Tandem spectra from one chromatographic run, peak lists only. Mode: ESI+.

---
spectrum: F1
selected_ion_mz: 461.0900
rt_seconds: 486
mz: [233.1507, 263.1482, 271.1286, 278.1386, 281.1321, 333.2042, 334.2048, 347.2174, 378.0700, 397.0860, 401.2277, 405.2638, 425.2548, 443.2711]
intensity: [66, 63, 53, 61, 56, 999, 83, 58, 61, 58, 76, 66, 54, 66]

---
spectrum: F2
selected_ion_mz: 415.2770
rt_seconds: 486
mz: [111.9798, 172.0779, 175.1117, 213.1164, 218.1429, 250.0530, 254.1325, 280.0941, 323.9275, 334.8543, 337.1407, 338.2289, 375.1300, 375.2523]
intensity: [500, 487, 410, 474, 448, 589, 371, 410, 371, 999, 986, 422, 371, 422]

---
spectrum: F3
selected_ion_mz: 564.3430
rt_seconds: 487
mz: [99.0493, 145.1045, 265.1047, 310.2110, 318.6596, 353.2321, 382.1629, 395.1440, 395.2385, 427.2474, 514.2424, 523.0439, 523.2989, 527.8390]
intensity: [683, 633, 650, 550, 550, 566, 550, 599, 983, 999, 699, 883, 616, 849]

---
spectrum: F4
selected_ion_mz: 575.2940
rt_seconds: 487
mz: [101.0604, 205.0933, 265.1118, 292.9681, 293.1828, 301.1709, 332.1779, 333.2025, 356.2028, 395.7920, 404.2509, 430.4524, 529.3239, 557.8482]
intensity: [594, 507, 999, 753, 478, 521, 434, 492, 521, 565, 492, 536, 579, 550]

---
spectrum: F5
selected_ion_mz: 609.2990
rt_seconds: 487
mz: [116.0122, 230.0462, 248.9873, 268.7194, 316.2385, 339.1403, 370.1122, 386.2170, 420.1604, 499.2695, 500.3048, 513.2031, 565.1531, 601.2771]
intensity: [190, 218, 288, 331, 267, 218, 197, 314, 795, 999, 218, 239, 218, 211]

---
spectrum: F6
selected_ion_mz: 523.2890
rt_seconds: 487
mz: [109.1069, 135.0850, 158.0845, 167.0822, 269.1555, 335.2220, 365.1741, 377.1413, 389.1479, 389.1817, 395.1413, 443.1717, 443.1902, 444.1265]
intensity: [291, 590, 291, 323, 268, 417, 260, 323, 260, 370, 999, 274, 717, 323]

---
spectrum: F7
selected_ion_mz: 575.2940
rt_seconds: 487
mz: [123.0817, 136.0603, 165.1369, 172.0838, 252.2156, 263.1934, 275.1430, 321.2405, 333.2048, 392.2545, 405.2280, 415.2258, 433.3305, 438.1240]
intensity: [703, 610, 795, 666, 999, 610, 536, 647, 536, 629, 888, 721, 703, 647]

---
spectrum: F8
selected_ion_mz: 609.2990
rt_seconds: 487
mz: [201.7851, 289.1310, 379.1826, 393.6556, 403.1029, 404.1475, 439.3447, 519.0729, 535.3041, 551.2385, 569.1234, 574.3447, 580.2882, 609.3049]
intensity: [128, 225, 133, 141, 159, 133, 159, 155, 119, 332, 146, 124, 315, 999]

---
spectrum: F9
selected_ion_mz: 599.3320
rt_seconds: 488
mz: [88.9960, 105.0700, 177.1200, 183.0322, 207.0622, 229.0731, 282.8994, 283.2115, 351.2133, 375.0135, 405.2247, 486.8207, 487.2970, 488.2437]
intensity: [522, 363, 636, 397, 443, 670, 329, 386, 363, 352, 341, 409, 352, 999]

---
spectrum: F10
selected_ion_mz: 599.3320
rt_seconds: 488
mz: [96.0888, 163.1065, 248.1270, 321.2362, 355.0883, 389.1779, 389.9720, 463.1554, 477.7333, 500.1808, 507.8247, 515.2255, 538.3474, 553.2208]
intensity: [462, 666, 592, 481, 666, 500, 500, 481, 518, 833, 796, 666, 684, 999]

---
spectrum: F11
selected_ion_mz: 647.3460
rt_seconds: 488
mz: [120.0924, 170.0280, 225.0922, 242.0907, 255.1973, 289.1129, 303.1615, 391.0823, 504.2731, 606.3255, 630.3404, 630.4669, 631.3790, 635.2710]
intensity: [999, 616, 983, 483, 483, 616, 633, 832, 500, 549, 533, 516, 716, 533]

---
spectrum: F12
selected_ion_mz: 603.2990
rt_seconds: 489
mz: [89.0583, 133.0977, 142.0558, 167.1166, 262.1063, 265.1097, 333.2123, 379.2764, 404.2193, 482.2138, 490.2017, 505.1753, 559.9641, 593.9354]
intensity: [738, 785, 643, 809, 643, 880, 714, 738, 809, 785, 761, 976, 952, 999]

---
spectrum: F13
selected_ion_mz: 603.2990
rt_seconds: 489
mz: [240.1429, 323.1230, 337.0647, 381.0800, 422.6618, 475.2431, 497.7334, 529.2750, 532.3740, 546.2964, 562.2282, 567.3184, 585.3616, 587.2041]
intensity: [719, 701, 719, 684, 578, 614, 999, 876, 578, 578, 666, 684, 544, 754]

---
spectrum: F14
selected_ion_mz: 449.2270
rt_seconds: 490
mz: [153.0598, 207.0994, 237.1150, 237.1294, 249.1125, 308.1703, 361.2645, 361.2789, 362.2491, 389.2289, 391.2021, 409.1645, 409.1811, 432.3485]
intensity: [279, 265, 238, 279, 306, 238, 265, 449, 292, 999, 286, 322, 401, 320]

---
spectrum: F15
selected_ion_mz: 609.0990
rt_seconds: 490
mz: [191.0587, 229.0614, 236.1236, 299.1329, 332.7321, 339.1573, 349.2029, 367.1940, 422.1931, 467.2450, 492.7971, 537.4057, 562.1533, 569.2184]
intensity: [469, 500, 439, 592, 999, 418, 316, 357, 388, 408, 469, 367, 316, 398]

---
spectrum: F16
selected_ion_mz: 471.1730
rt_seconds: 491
mz: [143.0954, 147.1200, 149.0189, 207.0638, 229.1285, 247.1262, 247.1409, 248.1375, 249.1207, 265.1126, 369.1996, 431.2367, 453.2892, 471.1752]
intensity: [378, 356, 349, 284, 378, 999, 458, 284, 298, 519, 320, 524, 524, 311]

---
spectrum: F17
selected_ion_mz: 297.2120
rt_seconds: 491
mz: [79.0545, 81.0795, 95.0882, 99.0861, 109.0685, 119.0843, 121.1114, 135.0825, 137.1343, 145.1069, 165.0978, 215.0555, 275.1529, 280.1417]
intensity: [455, 999, 699, 388, 599, 610, 932, 311, 455, 444, 377, 311, 466, 433]

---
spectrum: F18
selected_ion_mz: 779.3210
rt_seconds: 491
mz: [173.1433, 175.1347, 233.1803, 350.2726, 425.0846, 547.6638, 590.2056, 633.2958, 660.3672, 720.9105, 739.4839, 763.4310, 765.8322, 779.3240]
intensity: [98, 84, 124, 70, 75, 82, 77, 86, 70, 75, 65, 77, 84, 999]

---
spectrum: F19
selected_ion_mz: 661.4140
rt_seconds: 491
mz: [140.0717, 230.1328, 304.1739, 319.0461, 333.2140, 334.2019, 351.2151, 470.3339, 473.1913, 493.2155, 550.2878, 551.3088, 575.0923, 617.2113]
intensity: [99, 85, 242, 162, 214, 207, 999, 94, 153, 73, 89, 96, 214, 155]

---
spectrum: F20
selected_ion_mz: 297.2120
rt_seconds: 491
mz: [83.0513, 92.0633, 93.0667, 95.0854, 97.0703, 105.0691, 107.0911, 145.1016, 145.1097, 149.0669, 175.8651, 215.0222, 240.0887, 256.1706]
intensity: [352, 583, 389, 750, 481, 352, 472, 352, 999, 592, 278, 407, 278, 379]

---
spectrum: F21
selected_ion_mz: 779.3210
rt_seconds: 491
mz: [133.0885, 175.1316, 233.1828, 288.2264, 399.1901, 407.2515, 425.0711, 425.0909, 556.6664, 602.2480, 642.3512, 687.9188, 766.5715, 779.3277]
intensity: [127, 100, 157, 100, 87, 133, 81, 103, 127, 100, 87, 92, 76, 999]

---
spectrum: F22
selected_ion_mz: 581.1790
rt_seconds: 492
mz: [232.1952, 275.2046, 287.1111, 295.1812, 323.1803, 373.2108, 378.1829, 403.2411, 407.2548, 441.2331, 502.3364, 545.3446, 550.1316, 581.1722]
intensity: [929, 720, 929, 859, 790, 952, 836, 836, 883, 697, 790, 859, 999, 866]

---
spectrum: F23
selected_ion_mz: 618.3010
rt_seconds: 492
mz: [113.0634, 139.0822, 168.0483, 251.1313, 265.1246, 289.1865, 392.2607, 393.2675, 394.2437, 396.2447, 413.1422, 463.2812, 494.2334, 618.2959]
intensity: [367, 358, 475, 430, 457, 484, 511, 574, 367, 367, 565, 663, 439, 999]

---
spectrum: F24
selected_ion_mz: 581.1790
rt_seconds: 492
mz: [133.0816, 169.1086, 184.1327, 209.1036, 230.0303, 263.1617, 265.0930, 330.1260, 367.1771, 482.1980, 523.3279, 529.8124, 549.2499, 561.2266]
intensity: [511, 416, 392, 452, 392, 595, 404, 392, 500, 404, 939, 999, 488, 440]

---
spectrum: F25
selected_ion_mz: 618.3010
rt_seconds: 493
mz: [251.0945, 340.1801, 357.2307, 373.1291, 391.2479, 392.2460, 393.2450, 395.0865, 419.1730, 421.1201, 519.1947, 532.3047, 534.8225, 573.2313]
intensity: [397, 481, 495, 494, 999, 614, 674, 361, 445, 481, 529, 445, 529, 505]

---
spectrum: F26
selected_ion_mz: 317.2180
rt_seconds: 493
mz: [79.0570, 91.0540, 93.0691, 95.0859, 105.0693, 107.0879, 109.1102, 119.0832, 121.0626, 133.1002, 135.1178, 145.1041, 165.1272, 289.2537]
intensity: [675, 319, 535, 567, 831, 695, 239, 608, 219, 253, 541, 414, 431, 999]

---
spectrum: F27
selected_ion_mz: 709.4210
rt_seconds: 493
mz: [140.0672, 186.0631, 239.1758, 253.1916, 279.2034, 381.2624, 400.2675, 431.2296, 450.7477, 490.1308, 547.2465, 610.1676, 645.8183, 696.2749]
intensity: [459, 426, 557, 622, 557, 557, 442, 655, 622, 459, 524, 704, 622, 999]

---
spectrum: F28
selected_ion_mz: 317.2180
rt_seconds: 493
mz: [93.0700, 105.0681, 107.0875, 119.0860, 121.0648, 121.0709, 121.1048, 124.0201, 133.1137, 135.0834, 145.1060, 149.0987, 213.1507, 289.2542]
intensity: [864, 472, 896, 941, 519, 589, 453, 501, 584, 527, 618, 430, 472, 999]

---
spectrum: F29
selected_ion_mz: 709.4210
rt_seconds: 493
mz: [256.1467, 265.1242, 297.0905, 321.1534, 388.1931, 403.0008, 455.2590, 467.2684, 518.7092, 520.3109, 538.3233, 571.2142, 610.1526, 692.3666]
intensity: [346, 520, 999, 346, 360, 520, 360, 586, 360, 333, 719, 333, 440, 480]

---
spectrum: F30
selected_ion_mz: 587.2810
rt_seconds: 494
mz: [151.0792, 180.1535, 235.1277, 251.1038, 271.1183, 276.2162, 333.1896, 341.9212, 351.2620, 381.1165, 413.1219, 437.1848, 470.3297, 488.2672]
intensity: [737, 803, 491, 999, 754, 885, 524, 639, 606, 541, 622, 541, 590, 819]

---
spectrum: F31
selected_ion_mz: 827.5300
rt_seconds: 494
mz: [107.0518, 368.2507, 383.6575, 411.9966, 459.7390, 488.1483, 608.2642, 629.3953, 702.3212, 754.7172, 763.3846, 797.7421, 811.3231, 827.5341]
intensity: [32, 28, 24, 29, 24, 38, 28, 30, 41, 33, 33, 31, 27, 999]

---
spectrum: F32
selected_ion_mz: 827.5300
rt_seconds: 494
mz: [375.2837, 406.2190, 496.6654, 531.2211, 550.3297, 558.2682, 624.7729, 710.7511, 738.8268, 744.4421, 797.8821, 806.9083, 818.8900, 827.5275]
intensity: [35, 27, 24, 23, 27, 35, 29, 23, 35, 27, 26, 25, 25, 999]

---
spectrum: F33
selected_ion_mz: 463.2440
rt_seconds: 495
mz: [119.0910, 137.1034, 143.0728, 149.0226, 161.1022, 239.1483, 263.1453, 267.1312, 276.1593, 379.2614, 390.0849, 441.1658, 445.2738, 454.8059]
intensity: [519, 595, 503, 999, 595, 610, 809, 855, 564, 702, 580, 580, 625, 625]

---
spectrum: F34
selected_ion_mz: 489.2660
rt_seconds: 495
mz: [142.1707, 170.0958, 207.0582, 222.1120, 247.1298, 300.1416, 361.2701, 366.1038, 412.2428, 428.0868, 430.1869, 437.7342, 471.2681, 471.2964]
intensity: [768, 584, 430, 461, 400, 461, 507, 507, 538, 999, 430, 415, 569, 415]

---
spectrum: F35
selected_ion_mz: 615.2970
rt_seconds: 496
mz: [265.1064, 265.1181, 391.2450, 392.2494, 557.2709]
intensity: [149, 48, 999, 162, 72]

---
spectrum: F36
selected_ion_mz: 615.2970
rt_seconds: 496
mz: [265.1051, 265.1145, 391.2468, 392.2504]
intensity: [140, 79, 999, 129]

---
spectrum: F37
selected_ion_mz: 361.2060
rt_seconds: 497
mz: [111.0841, 119.0871, 119.0966, 123.0448, 148.9689, 181.0266, 191.1488, 204.1655, 209.0983, 255.8609, 280.2208, 303.1761, 303.1920, 361.2015]
intensity: [885, 490, 837, 522, 474, 490, 474, 490, 442, 490, 837, 743, 601, 999]

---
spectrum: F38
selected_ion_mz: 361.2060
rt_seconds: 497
mz: [79.0524, 109.1023, 151.1342, 157.1026, 171.1168, 185.0213, 208.1672, 224.1510, 261.1476, 271.1609, 280.1881, 305.2205, 333.2475, 343.2383]
intensity: [416, 569, 458, 999, 472, 583, 472, 513, 652, 541, 722, 458, 513, 722]

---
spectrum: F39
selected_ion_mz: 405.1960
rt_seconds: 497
mz: [101.8968, 163.1193, 177.0962, 180.0470, 181.0847, 185.0968, 223.1302, 225.1173, 229.1222, 257.1820, 261.0905, 291.0703, 359.2258, 388.2948]
intensity: [571, 713, 555, 698, 571, 634, 666, 650, 650, 619, 999, 603, 984, 793]

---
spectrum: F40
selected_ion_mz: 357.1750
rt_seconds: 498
mz: [92.0612, 163.1122, 210.0600, 213.0822, 213.1094, 215.8706, 219.1669, 275.1721, 298.1492, 298.2039, 307.1465, 317.1749, 337.2054, 340.2990]
intensity: [56, 124, 32, 44, 36, 40, 95, 37, 41, 53, 33, 999, 29, 37]

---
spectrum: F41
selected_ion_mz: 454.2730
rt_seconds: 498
mz: [91.0566, 101.0611, 117.9050, 168.0645, 175.0990, 177.1462, 179.1137, 185.1483, 185.1549, 188.1392, 315.0971, 409.3547, 414.1936, 437.2447]
intensity: [85, 58, 81, 66, 149, 54, 72, 417, 999, 89, 93, 56, 62, 66]

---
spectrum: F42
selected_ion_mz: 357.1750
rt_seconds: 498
mz: [123.0879, 130.9791, 145.1031, 163.1150, 169.0994, 173.0930, 187.1141, 219.0986, 219.1370, 228.2448, 252.1354, 275.1534, 317.1742, 317.2302]
intensity: [57, 44, 54, 78, 36, 41, 41, 50, 48, 37, 56, 56, 999, 93]

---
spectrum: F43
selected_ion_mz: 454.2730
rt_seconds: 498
mz: [102.0701, 119.0882, 137.1010, 150.0297, 185.1555, 186.1606, 191.0740, 211.1150, 231.1864, 253.1427, 254.1418, 289.1990, 371.2343, 437.2232]
intensity: [81, 117, 65, 63, 999, 122, 71, 89, 93, 73, 83, 87, 65, 81]

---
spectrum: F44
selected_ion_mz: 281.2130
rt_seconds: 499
mz: [79.0617, 95.0919, 99.0455, 109.1077, 117.0711, 135.1120, 183.0893, 200.0948, 202.0488, 239.0806, 253.1788, 264.1772, 265.0828, 281.2162]
intensity: [354, 354, 670, 354, 293, 296, 999, 378, 308, 701, 347, 339, 447, 323]

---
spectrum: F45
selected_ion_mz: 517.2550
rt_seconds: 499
mz: [153.0910, 215.1757, 235.1343, 261.0946, 351.2144, 351.2262, 389.1947, 403.1015, 419.2264, 473.3038, 477.1561, 499.2738, 500.2156, 500.3079]
intensity: [623, 482, 999, 505, 641, 961, 740, 793, 646, 529, 494, 776, 458, 470]

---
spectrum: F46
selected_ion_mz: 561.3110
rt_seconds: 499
mz: [99.0101, 133.0878, 189.1750, 236.0703, 315.9654, 354.2426, 379.1770, 448.6912, 450.2333, 461.2805, 503.2856, 521.0348, 530.3148, 561.3026]
intensity: [67, 92, 98, 64, 69, 72, 80, 106, 74, 72, 97, 80, 75, 999]

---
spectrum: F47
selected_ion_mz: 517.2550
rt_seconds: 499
mz: [95.0862, 207.0628, 235.1379, 235.1458, 249.0801, 260.1783, 282.0663, 333.2082, 351.1877, 351.2212, 352.1719, 460.0945, 473.2968, 499.2767]
intensity: [417, 348, 247, 191, 212, 200, 260, 999, 284, 272, 188, 200, 394, 660]

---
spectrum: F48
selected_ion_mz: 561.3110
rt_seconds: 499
mz: [89.0593, 149.0228, 149.1019, 150.0323, 195.1160, 265.1081, 307.1234, 349.1775, 357.1151, 418.9767, 444.1806, 461.2776, 517.0485, 543.3672]
intensity: [428, 603, 460, 412, 428, 697, 571, 523, 697, 571, 444, 999, 428, 634]

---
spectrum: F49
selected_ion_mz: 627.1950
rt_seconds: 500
mz: [129.0591, 138.0988, 157.0473, 215.0918, 247.0989, 369.2144, 396.1224, 429.1852, 453.2207, 533.3672, 541.1675, 552.6504, 570.1651, 570.2016]
intensity: [310, 299, 999, 322, 389, 218, 201, 189, 235, 184, 379, 333, 253, 218]

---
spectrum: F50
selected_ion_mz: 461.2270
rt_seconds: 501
mz: [100.1168, 155.0982, 207.0705, 222.1274, 265.1034, 291.1387, 319.1983, 324.1096, 387.2218, 402.2806, 415.2712, 421.1858, 443.2525, 443.2882]
intensity: [370, 407, 469, 999, 407, 444, 481, 444, 382, 407, 506, 506, 937, 395]

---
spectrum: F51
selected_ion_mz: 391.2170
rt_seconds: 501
mz: [111.0137, 120.0835, 131.0906, 205.1690, 222.2034, 267.1320, 305.1457, 323.0519, 329.2438, 331.1863, 333.2000, 334.2162, 351.1756, 373.2428]
intensity: [506, 607, 999, 569, 455, 582, 481, 544, 493, 620, 645, 582, 708, 620]

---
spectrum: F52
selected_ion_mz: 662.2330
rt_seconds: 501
mz: [157.0500, 207.0667, 215.0845, 215.0938, 265.1086, 266.1179, 413.1268, 453.1664, 471.1628, 471.1910, 472.1685, 532.8012, 541.1833, 627.2175]
intensity: [129, 188, 131, 220, 999, 95, 128, 99, 571, 128, 128, 110, 82, 263]

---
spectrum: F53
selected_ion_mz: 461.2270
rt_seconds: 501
mz: [133.0885, 146.1137, 191.0682, 217.9393, 290.1480, 314.8724, 322.2272, 352.2126, 359.1079, 378.1816, 421.2178, 426.3030, 444.2470, 445.2707]
intensity: [323, 323, 470, 392, 745, 510, 372, 323, 372, 999, 450, 421, 363, 392]

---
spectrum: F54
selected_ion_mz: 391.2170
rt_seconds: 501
mz: [166.0673, 223.1457, 253.1447, 253.1655, 276.1635, 303.2354, 310.1691, 316.1989, 333.1769, 333.2111, 373.2238, 373.2322, 374.2458, 391.2142]
intensity: [269, 298, 687, 388, 276, 999, 313, 313, 776, 746, 269, 700, 313, 895]

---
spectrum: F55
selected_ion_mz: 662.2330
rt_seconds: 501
mz: [215.0910, 216.0975, 265.1128, 266.1051, 277.0777, 395.0970, 413.1207, 413.1356, 471.1669, 472.1768, 541.1750, 582.3342, 627.2083, 628.2117]
intensity: [199, 86, 999, 71, 62, 51, 102, 120, 344, 104, 65, 86, 201, 73]

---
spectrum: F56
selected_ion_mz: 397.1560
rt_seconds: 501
mz: [83.0868, 208.0762, 239.0655, 247.1322, 267.1395, 269.1178, 280.1293, 281.1053, 295.1163, 296.1236, 310.1703, 341.1221, 341.1358, 354.2098]
intensity: [131, 241, 365, 255, 616, 131, 156, 999, 393, 227, 174, 529, 238, 131]

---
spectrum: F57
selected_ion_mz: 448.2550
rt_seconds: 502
mz: [80.0596, 97.9684, 98.0712, 179.0914, 189.1281, 310.1814, 320.2480, 359.2585, 387.2944, 390.2393, 391.2488, 406.2178, 408.2117, 448.2499]
intensity: [582, 552, 955, 522, 582, 522, 582, 522, 999, 671, 567, 552, 507, 597]

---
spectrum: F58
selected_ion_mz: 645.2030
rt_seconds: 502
mz: [157.0523, 189.0598, 215.0960, 216.1031, 247.0995, 265.1094, 342.1813, 367.1477, 413.0985, 413.1324, 471.1720, 541.1730, 542.1758, 564.3051]
intensity: [132, 109, 234, 158, 148, 999, 448, 123, 102, 158, 347, 100, 118, 86]

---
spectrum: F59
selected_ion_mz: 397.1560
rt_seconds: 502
mz: [111.0441, 207.0653, 207.0791, 249.0969, 267.1167, 281.0946, 281.1048, 295.1023, 295.1174, 311.1837, 341.1075, 341.1241, 357.2005, 357.2137]
intensity: [282, 387, 282, 322, 378, 389, 384, 336, 850, 371, 346, 999, 380, 589]

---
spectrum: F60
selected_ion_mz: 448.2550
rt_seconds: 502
mz: [179.0676, 239.0456, 249.1441, 265.1787, 317.2122, 319.2001, 324.2693, 332.2211, 361.2687, 376.2445, 407.1395, 408.6840, 411.2706, 431.3882]
intensity: [485, 911, 514, 485, 999, 455, 455, 441, 602, 411, 500, 647, 411, 455]

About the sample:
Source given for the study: cover crops
Preparation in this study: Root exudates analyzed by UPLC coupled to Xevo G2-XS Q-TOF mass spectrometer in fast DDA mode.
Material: root exudate
Study: CoverCrop RootExudates LCMS/MS DDA
Accession: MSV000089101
